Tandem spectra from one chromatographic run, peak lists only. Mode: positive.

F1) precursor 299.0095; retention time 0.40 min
strong (>30%): 135.003 217.018 217.080 239.000
medium (5-30%): 130.938 186.999 217.105 299.007
weak (<5%): 186.075

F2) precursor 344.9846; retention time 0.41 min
strong (>30%): 262.981 344.985
medium (5-30%): 104.992

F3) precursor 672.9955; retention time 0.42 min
strong (>30%): 344.984 508.989 672.996
medium (5-30%): 262.981 426.980 426.997 590.997

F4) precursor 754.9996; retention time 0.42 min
strong (>30%): 344.987 508.993 590.990 672.990 755.002
medium (5-30%): 262.974 262.990 343.884 426.977 426.993 590.889 590.972 591.008 673.026 695.177

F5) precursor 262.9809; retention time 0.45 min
strong (>30%): 104.992 262.980
medium (5-30%): 82.999 101.009 143.019 143.055 164.918 180.978
weak (<5%): 105.033 142.940 203.073 203.086 203.117 246.098 246.158

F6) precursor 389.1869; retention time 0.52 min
strong (>30%): 116.967 195.035 389.189
medium (5-30%): 105.071 106.074 134.977 371.058
weak (<5%): 107.075 121.065

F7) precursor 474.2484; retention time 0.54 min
strong (>30%): 88.076 474.249
medium (5-30%): 387.180 439.323
weak (<5%): 105.070

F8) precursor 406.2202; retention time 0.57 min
strong (>30%): 389.188
medium (5-30%): 105.070 106.074 121.065 122.068 268.125 269.129

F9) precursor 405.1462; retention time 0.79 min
strong (>30%): 105.071 388.184 405.149
medium (5-30%): 106.073 121.065 122.069 147.064 267.125 268.131
weak (<5%): 129.057 238.921 391.874

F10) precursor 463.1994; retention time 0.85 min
strong (>30%): 59.062 463.201
medium (5-30%): 418.216 446.128
weak (<5%): 194.120 195.045 236.940 254.911 296.872 339.005 342.027 342.941 342.968 359.216 446.217

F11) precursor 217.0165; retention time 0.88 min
strong (>30%): 155.070 173.080 175.985 217.017
medium (5-30%): 55.057 83.051 98.976 111.045 115.965 127.074 133.973 157.975 158.013
weak (<5%): 57.937 101.059 113.060 116.948 116.973 129.055 157.015 193.993 199.096

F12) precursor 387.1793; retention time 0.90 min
strong (>30%): 105.070 327.080
medium (5-30%): 59.062 121.065 195.032 267.016 267.098 274.277 284.968 287.148 288.250 327.183 327.220 328.085 341.326 346.186 352.327 363.897 369.256 370.133 370.284 373.891

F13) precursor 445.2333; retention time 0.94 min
strong (>30%): 445.235
medium (5-30%): 59.063 194.113
weak (<5%): 59.081 117.068 195.041

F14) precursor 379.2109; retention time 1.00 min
strong (>30%): 214.956 232.964 256.960 258.962 326.231 344.251 362.249
medium (5-30%): 71.092 149.022 195.041 196.942 230.943 233.194 251.197 251.208 258.942 269.210 276.946 280.233 308.221 318.959 319.197

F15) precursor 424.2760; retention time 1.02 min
strong (>30%): 195.035 230.248
medium (5-30%): 116.967 239.150 407.339

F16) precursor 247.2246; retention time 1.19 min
strong (>30%): 57.076 71.089 85.105 129.053 145.106 212.131 212.147 230.146 247.223
medium (5-30%): 55.058 56.061 89.060 99.120 104.993 107.071 205.126

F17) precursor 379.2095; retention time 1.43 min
strong (>30%): 149.022 214.957 251.195 256.961 258.969 326.237 344.243 362.254
medium (5-30%): 147.117 215.186 233.194 249.076 269.206 275.013 308.215 308.232 319.027 379.206
weak (<5%): 232.964 258.941

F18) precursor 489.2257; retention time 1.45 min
strong (>30%): 105.071 489.223
medium (5-30%): 119.049 195.037 369.162 383.147 392.339 429.225 472.317
weak (<5%): 127.072 211.057 229.092 237.090 247.107 249.110 293.111 359.213 360.201 369.182 428.876 472.266

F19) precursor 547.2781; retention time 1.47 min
strong (>30%): 547.279
medium (5-30%): 59.063 530.377
weak (<5%): 291.236 292.234 403.227 487.039 530.281

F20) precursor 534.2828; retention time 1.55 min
strong (>30%): 489.224 534.285
medium (5-30%): 105.070 249.110 369.168
weak (<5%): 119.049 293.101 383.146

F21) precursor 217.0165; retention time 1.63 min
strong (>30%): 155.067 173.080 217.017
medium (5-30%): 55.058 83.049 98.977 111.044 115.962 133.975 157.021 157.973 175.984
weak (<5%): 67.055 89.058 113.060 127.071 129.053 133.967 157.011 158.010 193.993 199.099

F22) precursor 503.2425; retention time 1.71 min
strong (>30%): 503.242
medium (5-30%): 105.070 119.086 383.150 440.335
weak (<5%): 119.049 133.065 195.039 221.135 249.110 261.112 293.098 336.922 369.168 369.182 383.186 397.160 444.860 444.877 486.293 486.338 486.362

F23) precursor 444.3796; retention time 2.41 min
strong (>30%): 59.062 427.328 444.377
medium (5-30%): 133.088 175.924 199.067 299.164 315.178 329.300 347.311 384.202 399.248 409.252 427.289 427.309
weak (<5%): 89.058 117.091 250.181 320.154 323.973 324.231 427.269

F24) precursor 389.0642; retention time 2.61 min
strong (>30%): 195.036
medium (5-30%): 116.967 371.055 389.063

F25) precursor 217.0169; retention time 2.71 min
strong (>30%): 217.017
medium (5-30%): 55.057 83.050 98.975 111.044 115.964 133.974 155.070 157.973 173.081 175.985
weak (<5%): 57.936 89.062 101.060 113.060 127.074 129.053 157.016 158.012 193.996 199.097

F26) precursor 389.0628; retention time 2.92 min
strong (>30%): 195.036
medium (5-30%): 116.968 371.055 389.063
weak (<5%): 134.978

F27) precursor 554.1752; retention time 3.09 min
strong (>30%): 355.070 371.101
medium (5-30%): 207.032 223.063 266.999 281.051 297.084 519.138 537.150 554.174

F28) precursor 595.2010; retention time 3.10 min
strong (>30%): 595.202
medium (5-30%): 59.063 472.901
weak (<5%): 204.986 401.189 412.836 414.953 457.351 474.961 488.050 506.064 533.221 535.257

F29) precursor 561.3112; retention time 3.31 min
strong (>30%): 217.017 561.308
medium (5-30%): 367.283
weak (<5%): 443.267

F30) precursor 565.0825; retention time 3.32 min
strong (>30%): 371.055
medium (5-30%): 195.035 310.998 329.007 565.079

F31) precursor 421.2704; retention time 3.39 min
strong (>30%): 169.026 256.999 330.161 404.229 421.267
medium (5-30%): 59.062 112.999 129.016 157.018 185.079 186.084 195.034 198.960 256.962 274.100 275.012 300.902 321.141 321.155 329.165 356.098 362.226

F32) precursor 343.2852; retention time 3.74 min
strong (>30%): 101.026 240.233 343.288
medium (5-30%): 57.073 59.063 105.036 119.034 162.989 163.074 231.161 238.948 238.998 260.959 280.195 282.984 284.295 297.214 300.989 302.077 326.222 326.274 326.306

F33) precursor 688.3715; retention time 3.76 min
strong (>30%): 431.226 551.284 671.340 688.365
medium (5-30%): 105.069 285.169 411.202 413.211 549.270
weak (<5%): 219.087 233.103 253.122 303.181 391.193 395.199 483.181 511.260 551.255

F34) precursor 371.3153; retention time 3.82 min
strong (>30%): 59.062 195.037 268.262 310.983 371.310
medium (5-30%): 111.046 116.967 129.055 147.066 208.875 232.984 259.184 293.008 326.332 329.009 354.215 354.346 354.373
weak (<5%): 250.993 326.295 353.040 354.261

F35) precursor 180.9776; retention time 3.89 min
strong (>30%): 98.976
medium (5-30%): 54.992 62.932 103.958 105.033 116.987 121.958 135.083 139.969 140.003 153.072 163.969 180.976
weak (<5%): 71.954 139.978 149.971 152.067

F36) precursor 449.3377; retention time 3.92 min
strong (>30%): 59.063 449.336
weak (<5%): 195.035 238.949

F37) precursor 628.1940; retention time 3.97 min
strong (>30%): 355.070 371.101 628.194
medium (5-30%): 223.063 266.998 281.051 297.084 341.018 429.088 445.119 593.155
weak (<5%): 207.032 611.166

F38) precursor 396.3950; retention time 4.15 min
strong (>30%): 59.063 149.023 396.395
medium (5-30%): 101.060 261.149 379.210

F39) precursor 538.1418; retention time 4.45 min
strong (>30%): 207.032 223.063 281.052 521.117
medium (5-30%): 225.043 297.082 299.060 503.107 538.146

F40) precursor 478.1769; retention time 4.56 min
strong (>30%): 281.051 297.082 355.070 371.101
medium (5-30%): 207.032 221.084 223.063 265.020 266.999 299.063 478.178
weak (<5%): 225.043 285.008

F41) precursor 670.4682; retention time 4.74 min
strong (>30%): 670.465
medium (5-30%): 239.237 385.294 487.336 505.350 625.412
weak (<5%): 105.069 109.098 111.123 129.053 137.130 195.033 283.256 367.283 653.425 653.484 668.303

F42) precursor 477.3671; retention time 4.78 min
strong (>30%): 59.063 477.368
medium (5-30%): 195.038 380.343 442.326 460.281
weak (<5%): 363.312

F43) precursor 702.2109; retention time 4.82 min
strong (>30%): 355.071 371.101 429.087 445.119 702.211
medium (5-30%): 223.063 266.999 281.051 297.083 341.018 667.175
weak (<5%): 207.032 315.096 359.029 519.135

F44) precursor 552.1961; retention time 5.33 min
strong (>30%): 207.032 223.063 281.050 355.070 429.088 445.119 552.195
medium (5-30%): 225.042 266.999 297.079 299.061 313.113 341.017 371.101 535.168
weak (<5%): 265.020

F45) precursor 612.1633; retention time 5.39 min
strong (>30%): 223.063 281.051 297.082 355.070 612.163
medium (5-30%): 207.032 266.998 299.061 371.098 373.079 400.983 489.059 505.086 595.136

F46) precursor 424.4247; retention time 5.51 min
strong (>30%): 59.063 239.147 407.339 424.427
medium (5-30%): 89.061 101.061 115.079 133.087 149.023 177.111 217.145 230.249 406.296 406.357 407.191 407.218 407.237 407.271 407.286 407.376
weak (<5%): 116.971 167.032

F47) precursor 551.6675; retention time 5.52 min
strong (>30%): 551.665
medium (5-30%): 59.063 355.059
weak (<5%): 223.068 371.100 413.238 471.355 491.324

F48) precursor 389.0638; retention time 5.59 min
strong (>30%): 195.036
medium (5-30%): 116.968 371.056 389.066

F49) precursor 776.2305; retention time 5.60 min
strong (>30%): 355.069 776.230
medium (5-30%): 281.050 297.083 341.019 371.100 429.089 445.118 503.105 741.193
weak (<5%): 223.064 266.998 299.062 359.025 389.115 519.138

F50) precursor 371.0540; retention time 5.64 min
strong (>30%): 59.063 116.968 195.037 371.055
medium (5-30%): 184.851 232.983 268.262 268.949 310.978 310.994 329.010 354.368
weak (<5%): 129.054 250.897 292.996 326.304 336.256 353.042 353.287 354.213

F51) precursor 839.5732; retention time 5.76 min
strong (>30%): 579.534
medium (5-30%): 822.548 839.574

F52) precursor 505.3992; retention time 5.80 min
strong (>30%): 59.063 505.393
medium (5-30%): 133.088 195.035 391.337 408.336 425.367 444.972 444.993 445.191 445.233 470.349 496.879
weak (<5%): 385.239 407.231 470.218 487.165 488.305 488.323 488.369

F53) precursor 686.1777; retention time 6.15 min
strong (>30%): 355.070 371.101 686.181
medium (5-30%): 223.063 266.999 281.051 297.083 429.087
weak (<5%): 207.032 341.019 373.077

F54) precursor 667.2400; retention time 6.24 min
strong (>30%): 59.063 667.244
weak (<5%): 195.035 427.015 473.121 529.412 605.067

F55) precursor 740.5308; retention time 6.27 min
strong (>30%): 557.511 681.501
medium (5-30%): 556.506 680.497

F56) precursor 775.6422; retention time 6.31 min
strong (>30%): 717.589
medium (5-30%): 184.073 775.641

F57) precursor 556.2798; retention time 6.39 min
strong (>30%): 195.036 556.283
medium (5-30%): 87.045 116.967 371.229

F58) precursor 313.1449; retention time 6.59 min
strong (>30%): 91.055 149.024 313.143
medium (5-30%): 59.063 119.090 205.085
weak (<5%): 221.127

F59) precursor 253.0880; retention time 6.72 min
strong (>30%): 59.063 116.968 195.036
medium (5-30%): 134.978 253.089

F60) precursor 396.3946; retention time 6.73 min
strong (>30%): 59.062 149.022 379.208 396.398
medium (5-30%): 55.059 101.060 113.132 217.139 249.080 261.151 351.236 379.243
weak (<5%): 115.077 187.094 379.280

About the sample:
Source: Homo sapiens
Sample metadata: run type: standard; method: positive mode; material: lipid standards
Data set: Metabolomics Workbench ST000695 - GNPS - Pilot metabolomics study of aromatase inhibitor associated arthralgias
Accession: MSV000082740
